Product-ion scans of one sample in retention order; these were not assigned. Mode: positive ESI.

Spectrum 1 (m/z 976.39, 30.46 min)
530.15   301
620.80   362
722.45   354
813.99   357
832.60   1000
865.98   277
879.22   498
880.06   317
945.52   264
959.24   356

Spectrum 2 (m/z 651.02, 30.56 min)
323.98   763
378.70   1000
411.96   729
549.07   815
577.32   601
605.54   755
606.38   670
630.96   676
633.43   858
650.76   918

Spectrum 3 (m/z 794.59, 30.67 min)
438.24   379
460.27   412
558.30   365
668.13   646
709.33   1000
725.70   313
727.85   320
750.49   318
758.89   393
775.58   509

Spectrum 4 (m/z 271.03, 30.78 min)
98.83   683
148.80   327
168.97   463
184.85   1000
235.06   404
241.01   430
241.98   598
252.02   347
252.88   732
271.28   672

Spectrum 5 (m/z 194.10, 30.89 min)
110.94   176
133.28   225
134.05   407
135.01   1000
138.10   471
148.10   196
151.04   183
165.91   356
176.07   904
176.89   369

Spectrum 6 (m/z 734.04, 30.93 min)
340.20   198
466.25   185
478.30   290
647.93   281
661.64   178
662.52   151
689.98   168
691.47   154
716.36   398
734.39   1000

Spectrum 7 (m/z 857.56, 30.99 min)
458.84   364
530.86   490
558.84   338
771.87   253
789.20   267
813.22   284
821.19   251
837.99   1000
839.21   530
857.39   503

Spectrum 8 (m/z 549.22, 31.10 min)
238.42   46
251.10   62
283.95   42
299.13   1000
313.37   43
390.72   60
521.11   65
530.36   113
532.27   47
549.44   207

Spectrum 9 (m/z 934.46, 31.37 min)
346.13   419
635.37   540
743.43   497
780.65   324
839.43   508
878.79   322
888.19   642
915.54   1000
916.54   701
934.46   599

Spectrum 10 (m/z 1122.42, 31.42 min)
789.94   116
831.21   141
878.11   546
878.97   121
889.82   307
989.32   168
990.13   1000
1089.89   145
1104.35   160
1122.08   121

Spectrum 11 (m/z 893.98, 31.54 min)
300.91   779
667.54   764
694.36   695
717.68   549
826.00   879
847.88   556
865.89   576
873.61   545
874.92   528
893.83   1000

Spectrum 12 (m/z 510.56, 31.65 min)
271.17   72
276.00   258
304.26   87
321.94   69
409.23   1000
410.26   468
411.18   140
491.41   287
493.17   141
510.39   77

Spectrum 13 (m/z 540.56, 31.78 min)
258.98   203
308.89   501
354.99   1000
356.23   343
471.76   179
493.92   247
513.08   201
521.49   217
522.41   453
540.27   285

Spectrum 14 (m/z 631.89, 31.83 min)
252.52   1000
447.78   613
453.59   470
470.66   762
498.65   495
550.98   698
557.58   680
577.17   419
604.25   809
618.62   407

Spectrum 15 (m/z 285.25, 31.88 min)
115.05   424
225.52   354
238.84   468
242.78   480
249.19   332
256.45   334
258.01   529
266.78   294
267.99   436
285.37   1000

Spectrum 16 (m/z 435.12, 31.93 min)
308.15   119
337.31   41
405.18   1000
406.67   72
417.11   118

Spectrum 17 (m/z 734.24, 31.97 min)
466.39   268
481.12   97
494.87   96
622.33   218
672.36   88
680.12   230
690.79   174
705.78   163
715.84   116
734.39   1000

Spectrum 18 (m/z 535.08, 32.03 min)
298.96   568
330.37   218
333.08   1000
337.13   230
349.05   237
419.11   496
487.91   274
505.30   272
517.20   935
535.17   520

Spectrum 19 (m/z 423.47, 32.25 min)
179.30   701
255.44   618
354.45   688
375.02   613
377.93   1000
390.01   644
394.99   545
400.40   473
405.02   569
409.65   846

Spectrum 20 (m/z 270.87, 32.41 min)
86.35   307
98.91   663
129.10   204
169.10   343
185.01   760
240.65   401
242.88   235
247.49   249
252.93   1000
271.08   533

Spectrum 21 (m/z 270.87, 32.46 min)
87.88   248
98.56   352
172.22   399
184.96   614
201.69   218
213.56   244
241.07   205
252.28   173
253.00   1000
271.08   418

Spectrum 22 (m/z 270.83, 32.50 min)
98.95   700
109.24   332
154.70   403
184.97   1000
239.80   293
246.65   339
248.06   384
252.79   813
268.40   256
271.12   928

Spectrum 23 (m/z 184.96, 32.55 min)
68.89   769
71.04   435
78.92   62
80.94   758
86.89   472
97.78   47
98.93   1000
115.42   41
116.31   62
139.40   82

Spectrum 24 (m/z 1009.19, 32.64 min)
844.30   265
973.81   66
991.36   269
1007.14   211
1009.03   1000

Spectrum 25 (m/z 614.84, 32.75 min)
309.23   316
433.94   334
496.23   404
522.06   406
564.43   330
567.47   614
571.15   1000
579.10   400
596.06   497
597.31   430

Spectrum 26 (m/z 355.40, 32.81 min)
268.99   344
284.18   327
284.91   1000
285.94   163
300.37   102
302.40   118
307.61   156
308.95   108
337.37   143
355.32   223

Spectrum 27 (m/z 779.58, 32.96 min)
311.82   243
337.31   280
465.88   328
604.67   285
716.72   447
721.17   263
761.14   1000
762.09   252
778.04   481
779.40   788

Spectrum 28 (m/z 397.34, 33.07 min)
281.78   538
319.29   372
338.88   463
349.01   521
353.16   416
367.39   517
378.17   777
379.21   1000
380.13   350
397.25   723

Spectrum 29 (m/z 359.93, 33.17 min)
137.14   459
229.89   264
256.94   663
314.36   226
330.95   539
332.34   254
336.00   231
341.06   413
342.42   1000
343.09   318

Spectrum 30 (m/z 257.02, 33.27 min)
79.12   88
81.01   134
83.01   116
95.10   51
98.83   1000
139.75   43
166.84   51
169.08   151
170.82   839
184.80   72

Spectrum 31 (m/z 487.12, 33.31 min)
216.28   48
217.05   1000
223.31   41
257.46   108
312.77   45
401.04   172
440.19   51
469.26   78
487.39   219

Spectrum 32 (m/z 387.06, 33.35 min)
186.18   44
279.06   199
300.97   67
317.99   49
319.37   43
330.98   1000
336.53   43
363.44   69
369.23   311

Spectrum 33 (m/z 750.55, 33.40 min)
342.11   287
515.78   233
576.61   457
605.98   224
661.90   204
718.27   403
731.32   274
732.66   218
733.35   295
750.25   1000

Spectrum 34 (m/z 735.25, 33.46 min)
456.02   128
466.05   443
467.39   112
478.26   116
479.31   142
691.30   226
703.41   109
715.89   126
717.28   159
735.45   1000

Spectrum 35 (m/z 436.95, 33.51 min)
237.13   382
334.18   401
343.79   452
380.89   704
391.08   612
405.89   366
419.23   947
423.64   372
434.79   410
437.35   1000

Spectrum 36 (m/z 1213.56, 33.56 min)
435.15   1000
880.87   520
1067.31   161
1070.52   862
1110.45   262
1135.30   356
1167.42   516
1195.21   267
1196.63   150
1213.58   935

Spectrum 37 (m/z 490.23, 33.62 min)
404.75   232
431.51   220
456.98   194
459.22   642
460.37   175
461.29   316
462.21   167
471.24   1000
472.27   587
490.36   340

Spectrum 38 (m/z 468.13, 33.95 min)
284.12   334
399.56   353
421.13   399
422.41   1000
439.08   407
448.87   652
449.54   422
450.24   535
464.92   393
468.26   578

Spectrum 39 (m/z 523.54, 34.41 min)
221.02   162
234.99   147
253.12   181
309.69   280
348.01   143
449.33   170
466.59   186
494.46   190
510.12   181
523.29   1000

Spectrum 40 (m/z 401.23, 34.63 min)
130.99   140
246.17   44
293.01   1000
294.02   50
315.06   233
316.24   44
330.75   44
331.43   44
332.70   80
333.32   83

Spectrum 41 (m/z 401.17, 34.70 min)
130.89   249
206.61   52
293.03   1000
294.18   158
315.08   88
323.86   117
332.60   101
333.41   252

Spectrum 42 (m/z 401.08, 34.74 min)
130.91   368
206.92   111
293.08   1000
294.08   118
315.02   230
328.58   74
331.12   97
333.94   142
385.29   96
400.89   127

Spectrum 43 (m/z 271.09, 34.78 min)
80.81   182
86.92   122
98.85   1000
116.79   67
168.86   268
184.86   502
197.22   66
241.05   64
253.08   59
271.31   57

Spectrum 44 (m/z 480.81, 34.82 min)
213.18   112
289.04   1000
326.61   77
348.17   113
374.78   98
397.06   149
401.23   110
407.58   74
418.60   127
462.10   109

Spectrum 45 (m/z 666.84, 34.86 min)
368.98   355
379.14   179
400.09   213
525.29   232
618.09   176
623.40   241
624.65   184
629.05   382
648.57   1000
649.45   917

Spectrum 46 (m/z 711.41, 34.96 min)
268.29   136
440.96   191
444.57   151
470.24   156
625.21   155
667.08   201
678.96   152
693.16   263
709.73   119
711.44   1000

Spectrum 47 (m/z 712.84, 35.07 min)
410.25   44
446.07   72
514.63   43
571.40   78
611.97   51
624.26   44
666.49   66
669.26   1000
694.55   130
701.54   46

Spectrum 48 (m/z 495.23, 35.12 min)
183.18   54
184.79   165
253.01   532
301.16   156
310.34   52
311.04   1000
311.98   97
369.19   91
387.07   101
409.12   207

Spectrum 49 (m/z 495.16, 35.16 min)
184.82   97
225.19   70
253.01   331
310.52   69
311.14   1000
387.14   68
409.17   331
495.20   191

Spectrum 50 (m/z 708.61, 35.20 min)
416.15   57
438.15   147
452.13   54
525.92   49
545.05   46
567.15   39
605.75   39
665.23   152
690.31   75
708.54   1000

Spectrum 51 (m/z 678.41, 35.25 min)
379.94   117
492.89   132
565.60   80
647.15   140
649.22   89
651.20   122
655.73   97
659.88   189
660.88   97
678.57   1000

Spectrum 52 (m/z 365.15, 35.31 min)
119.01   196
261.13   129
262.06   362
287.19   150
301.93   327
302.74   1000
307.12   529
347.03   242
350.88   207
365.33   712

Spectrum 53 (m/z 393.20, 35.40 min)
262.32   156
290.02   1000
325.71   184
329.19   246
330.54   436
335.24   482
373.19   243
375.45   302
376.31   167
393.30   604

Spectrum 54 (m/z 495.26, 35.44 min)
169.05   301
252.96   418
270.94   384
369.05   534
370.17   301
379.06   1000
380.16   264
381.63   170
386.97   885
495.15   497

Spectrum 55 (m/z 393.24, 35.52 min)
289.97   976
324.33   165
328.12   170
329.06   306
329.89   448
330.65   1000
335.15   542
349.16   177
375.31   251
393.44   687

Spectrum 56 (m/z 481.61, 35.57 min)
352.44   213
398.53   228
412.71   340
435.86   167
445.58   208
448.63   186
453.22   169
463.09   312
464.18   340
481.27   1000

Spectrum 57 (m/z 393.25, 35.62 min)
125.92   190
268.25   122
290.10   1000
319.79   113
322.73   189
329.51   667
330.58   739
335.23   723
375.21   291
393.15   598

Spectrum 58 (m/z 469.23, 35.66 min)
229.09   78
231.17   131
252.92   447
314.99   855
361.10   1000
361.79   182
401.30   69
434.45   96
451.09   62
469.34   69

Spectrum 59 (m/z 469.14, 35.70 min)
177.16   44
252.21   71
253.00   594
315.00   497
361.11   1000
368.65   46
383.27   211
461.81   85
469.50   120

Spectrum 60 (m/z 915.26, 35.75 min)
469.12   1000
775.59   49
915.61   462

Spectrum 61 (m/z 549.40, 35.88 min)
298.60   58
299.22   1000
549.41   230

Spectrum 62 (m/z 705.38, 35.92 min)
206.09   187
345.80   146
403.42   192
521.34   275
577.83   200
590.16   194
637.33   124
668.58   175
669.49   128
705.55   1000

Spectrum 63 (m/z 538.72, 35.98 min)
179.86   359
318.14   343
412.58   396
426.52   528
430.49   426
470.52   346
492.25   383
494.43   1000
495.11   451
520.38   343

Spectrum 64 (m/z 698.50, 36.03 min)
442.21   204
447.03   552
462.26   222
516.48   198
542.09   385
640.95   266
655.24   863
680.24   579
681.20   177
698.51   1000

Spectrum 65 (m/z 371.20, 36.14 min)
190.86   70
213.37   69
268.14   1000
282.96   57
352.80   80
371.29   64

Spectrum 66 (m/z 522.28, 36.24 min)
210.91   43
271.34   64
275.06   193
320.03   1000
494.06   41
498.81   45
522.47   117

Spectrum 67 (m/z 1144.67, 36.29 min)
1143.26   23
1143.96   1000
1144.79   448

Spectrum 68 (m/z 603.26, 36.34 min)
264.81   130
333.08   792
401.12   1000
409.15   117
419.24   444
495.21   135
517.20   179
559.20   105
585.17   101
603.37   802

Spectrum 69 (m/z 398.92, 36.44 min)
126.84   139
128.89   777
195.12   142
237.11   113
254.75   1000
273.02   374
287.22   144
339.23   120
356.22   646
399.19   746

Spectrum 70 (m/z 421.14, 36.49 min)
190.94   248
290.66   59
332.49   624
363.12   33
396.59   55
421.30   1000

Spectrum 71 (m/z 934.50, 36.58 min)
506.95   306
604.70   283
771.50   316
865.66   520
889.40   879
902.15   325
903.01   481
915.60   1000
916.48   878
934.57   977

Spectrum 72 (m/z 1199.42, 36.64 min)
722.97   277
935.60   552
1007.42   434
1033.88   388
1037.26   602
1050.03   824
1098.22   339
1137.12   308
1176.34   436
1199.16   1000

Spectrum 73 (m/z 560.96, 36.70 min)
206.35   367
298.86   392
471.63   290
474.42   715
516.70   745
525.40   484
532.23   508
532.96   373
541.08   303
559.27   1000

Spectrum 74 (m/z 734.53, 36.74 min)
466.32   143
478.30   29
492.11   28
532.77   57
672.53   43
691.44   92
715.25   48
716.10   45
716.90   44
734.53   1000

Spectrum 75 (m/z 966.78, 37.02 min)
637.90   293
873.87   313
880.80   372
886.23   385
905.40   561
923.26   558
930.47   457
938.86   345
949.51   713
966.39   1000

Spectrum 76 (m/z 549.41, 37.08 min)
238.46   68
239.07   79
251.10   89
299.09   1000
353.13   88
492.74   54
518.94   59
520.89   92
531.21   110
549.16   645

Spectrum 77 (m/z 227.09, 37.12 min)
91.05   213
99.98   98
128.83   114
158.66   714
181.20   272
198.96   218
209.04   1000
211.11   272
217.57   95
227.09   146

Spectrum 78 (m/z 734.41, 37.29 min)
466.28   79
477.48   35
478.33   50
558.20   30
560.91   111
677.25   51
689.47   27
691.45   74
715.15   61
734.53   1000

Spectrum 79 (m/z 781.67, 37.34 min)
498.51   78
582.35   71
655.32   99
682.10   80
713.06   102
723.31   129
738.89   146
762.30   75
763.23   288
781.56   1000

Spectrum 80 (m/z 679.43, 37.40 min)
275.12   56
398.30   110
407.14   53
412.68   72
413.28   90
548.13   57
622.45   72
660.30   76
661.47   226
679.47   1000

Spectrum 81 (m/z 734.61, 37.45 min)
466.35   225
467.37   45
478.38   48
674.58   45
691.43   183
699.63   59
715.81   40
716.64   51
732.88   55
734.47   1000

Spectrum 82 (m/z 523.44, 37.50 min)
178.64   106
192.10   131
234.89   151
269.82   109
308.62   103
372.00   111
410.73   225
505.09   307
506.19   137
523.26   1000

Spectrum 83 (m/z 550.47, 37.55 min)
298.47   69
299.19   1000
300.15   160
352.34   45
550.42   50

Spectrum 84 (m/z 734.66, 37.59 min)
444.04   33
456.14   27
466.36   192
477.16   30
478.24   63
491.97   56
500.95   36
687.61   51
691.26   56
734.50   1000

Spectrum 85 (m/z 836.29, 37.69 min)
303.13   360
524.19   540
568.12   444
626.16   655
676.47   821
709.13   558
721.78   380
734.54   679
790.38   348
817.89   1000

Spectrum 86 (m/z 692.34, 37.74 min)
431.25   71
487.90   99
496.16   105
604.03   100
634.93   102
655.28   64
671.93   77
673.53   143
674.22   124
692.29   1000

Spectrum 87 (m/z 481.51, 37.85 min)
264.15   104
351.69   137
412.63   183
437.18   239
441.69   102
449.33   173
450.16   127
453.06   215
471.63   113
481.41   1000

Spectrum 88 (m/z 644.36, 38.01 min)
214.98   122
288.81   175
333.12   1000
351.95   89
377.99   540
544.92   104
558.31   95
614.06   86
628.60   162
644.41   194

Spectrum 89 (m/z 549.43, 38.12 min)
205.21   46
233.49   64
237.09   72
238.80   126
294.13   50
297.31   56
299.06   1000
365.26   196
475.37   53
549.28   252

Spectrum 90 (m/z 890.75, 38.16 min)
573.16   78
689.35   80
815.51   105
816.41   111
822.35   91
830.03   64
845.52   82
871.53   158
872.69   108
890.60   1000

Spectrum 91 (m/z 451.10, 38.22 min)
332.23   99
335.09   120
351.94   110
366.85   133
380.41   182
406.90   148
419.53   123
447.85   156
449.23   139
451.33   1000

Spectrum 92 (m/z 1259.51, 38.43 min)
563.15   516
787.16   415
813.54   346
977.51   641
990.24   582
1031.45   288
1096.86   353
1198.94   335
1228.43   290
1232.83   1000

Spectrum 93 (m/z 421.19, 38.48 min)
221.99   93
295.15   602
334.28   83
421.30   1000

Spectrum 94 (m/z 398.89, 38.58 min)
128.16   135
128.99   203
227.00   169
254.81   369
296.15   200
341.48   239
375.96   271
379.97   151
381.16   140
399.27   1000

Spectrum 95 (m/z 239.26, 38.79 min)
80.58   263
132.85   826
145.93   219
150.90   260
164.85   385
194.94   206
207.32   360
211.96   210
221.01   1000
239.13   665

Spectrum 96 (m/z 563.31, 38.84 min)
185.06   142
234.91   156
253.00   1000
270.92   214
369.14   249
379.02   743
379.97   199
455.11   543
477.17   286
563.31   701

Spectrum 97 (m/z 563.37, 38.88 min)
185.02   70
252.92   202
271.02   64
369.28   179
379.12   1000
379.98   121
455.15   251
477.30   186
563.16   410

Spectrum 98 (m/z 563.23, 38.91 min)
184.99   178
253.00   101
271.22   201
369.07   186
379.14   1000
380.11   90
455.08   453
476.61   106
477.30   145
563.11   139

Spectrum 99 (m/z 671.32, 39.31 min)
333.12   349
401.11   1000
477.19   49
563.34   137
585.18   166
671.48   191

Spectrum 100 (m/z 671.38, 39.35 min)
252.91   75
333.13   140
401.11   1000
402.26   42
563.23   91
585.26   93

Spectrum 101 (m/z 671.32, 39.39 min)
401.14   1000
563.03   69
585.01   86
671.32   123

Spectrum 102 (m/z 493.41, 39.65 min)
225.09   202
238.81   134
366.18   148
403.01   171
447.44   191
449.83   233
457.36   164
474.58   140
475.33   1000
493.29   934

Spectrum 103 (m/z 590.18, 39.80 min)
275.04   169
320.02   1000
590.38   106

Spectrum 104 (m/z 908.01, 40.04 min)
554.02   546
673.06   748
700.73   566
775.66   678
864.03   700
880.16   723
889.45   1000
895.47   947
905.55   836
908.11   529

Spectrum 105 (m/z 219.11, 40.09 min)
149.06   71
159.05   198
176.85   70
196.08   172
196.92   466
203.03   297
203.92   76
210.24   55
213.19   92
214.61   1000

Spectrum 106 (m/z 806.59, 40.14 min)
341.14   403
448.20   789
519.34   586
636.28   618
746.18   1000
747.21   552
774.17   975
778.64   758
803.68   494
806.64   740

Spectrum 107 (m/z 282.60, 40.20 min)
206.24   206
211.87   167
239.00   94
258.85   273
259.62   710
265.18   212
268.13   143
271.08   145
280.93   562
282.57   1000

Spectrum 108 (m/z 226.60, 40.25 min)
133.71   344
144.19   120
158.11   115
171.06   172
184.85   128
202.51   490
207.89   253
208.78   317
220.66   373
226.47   1000

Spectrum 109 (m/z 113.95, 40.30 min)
72.46   1000
73.18   644

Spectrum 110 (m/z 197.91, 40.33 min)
140.56   304
155.04   338
169.46   355
174.08   617
174.77   1000
180.18   180
188.27   193
192.20   184
194.93   215
197.87   204

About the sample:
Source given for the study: lichen-associated bacterial communities
MS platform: Ion trap LC/MS Thermo
Study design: Extracts of bacteria associated with lichens were profiled by LC-MS in positive mode. The design has no explicit treatment groups; each run is a different isolate or community.
Preparation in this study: Bacterial extracts analysed by LC-MS on a Thermo ion trap instrument in positive ionisation mode.
Sample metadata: method: positive mode, ion trap LC-MS
Dataset: lichen-associated bacterial communities extracts positive mode
